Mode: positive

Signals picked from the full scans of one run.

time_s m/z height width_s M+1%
1054 759.703 2.3e1 4 -
1054 627.574 3.9e1 5 -
1054 102.130 3.7e1 7 -
1054 689.681 2.8e1 6 -
1054 719.550 2.5e1 5 -
1055 273.169 2.8e1 6 -
1055 399.310 2.6e1 10 -
1055 621.435 2.2e1 5 -
1055 112.092 2.2e1 7 -
1055 505.444 1.6e1 4 -
1055 236.984 1.2e1 4 -
1055 659.617 4.7e1 6 -
1055 583.603 3.8e1 3 -
1055 555.576 2.3e1 4 -
1055 493.451 1.8e1 4 -
1056 561.512 4.2e1 4 -
1056 693.671 4.1e1 4 -
1056 429.319 3.0e1 5 -
1056 385.294 2.8e1 3 -
1056 124.089 1.6e1 12 -
1056 331.216 1.4e1 9 -
1056 643.589 5.0e1 15 -
1056 626.591 5.0e1 6 -
1056 572.506 4.6e1 9 -
1056 313.243 3.0e1 12 -
1056 487.376 2.7e1 3 -
1056 768.716 1.7e1 4 -
1057 764.540 3.8e1 4 -
1057 689.659 3.6e1 5 -
1057 751.542 3.5e1 4 -
1057 506.468 2.7e1 4 -
1057 135.009 1.4e1 10 -
1057 550.542 4.9e1 3 -
1057 642.587 4.8e1 5 -
1057 498.905 1.7e1 4 -
1057 402.299 1.1e1 6 -
1058 702.682 5.1e1 7 -
1058 129.992 3.5e1 15 -
1058 585.508 2.8e1 5 -
1058 469.925 2.1e1 6 -
1058 135.006 1.7e1 9 -
1058 704.691 5.0e1 5 -
1058 706.689 5.0e1 5 -
1058 682.631 4.9e1 4 -
1058 357.264 3.7e1 10 -
1058 430.920 3.4e1 5 -
1058 571.491 3.1e1 5 -
1058 362.933 2.5e1 5 -
1058 304.975 2.2e1 6 -
1059 562.547 5.0e1 5 -
1059 724.697 4.4e1 5 -
1059 687.657 3.1e1 4 -
1059 703.553 2.6e1 3 -
1059 401.941 2.3e1 8 -
1059 681.736 1.6e1 8 -
1059 341.278 1.6e1 6 -
1059 524.514 4.9e1 6 -
1059 565.556 4.6e1 4 -
1059 663.469 3.0e1 11 -
1059 468.439 2.1e1 4 -
1059 102.093 1.8e1 6 -
1060 536.521 4.8e1 12 -
1060 696.667 4.4e1 7 -
1060 526.535 4.2e1 12 44
1060 669.604 3.8e1 8 -
1060 551.539 3.7e1 5 -
1060 755.732 1.2e1 5 -
1060 716.700 4.2e1 6 -
1060 599.521 3.3e1 6 -
1060 385.302 2.8e1 3 -
1060 691.714 2.1e1 4 -
1060 391.296 1.8e1 4 -
1061 549.517 4.5e1 18 -
1061 730.710 3.6e1 9 -
1061 600.555 3.5e1 8 -
1061 661.646 4.9e1 7 -
1061 561.516 4.4e1 3 -
1061 521.489 2.7e1 5 -
1061 507.463 2.2e1 3 -
1061 470.470 1.5e1 4 -
1062 659.627 4.8e1 7 -
1062 710.675 3.9e1 8 -
1062 611.643 2.8e1 4 -
1062 555.581 2.6e1 4 -
1062 752.516 2.1e1 5 -
1062 438.382 1.6e1 4 -
1062 452.413 1.3e1 6 -
1062 686.637 5.0e1 7 -
1062 574.531 4.8e1 5 -
1062 573.516 4.4e1 9 -
1062 545.481 3.2e1 7 -
1062 519.469 2.4e1 7 -
1062 752.738 2.0e1 5 -
1062 335.280 1.6e1 4 -
1063 538.545 4.9e1 4 -
1063 675.659 4.8e1 12 -
1063 667.604 4.3e1 6 -
1063 651.657 4.3e1 6 -
1063 738.718 3.0e1 3 -
1063 518.468 2.6e1 5 -
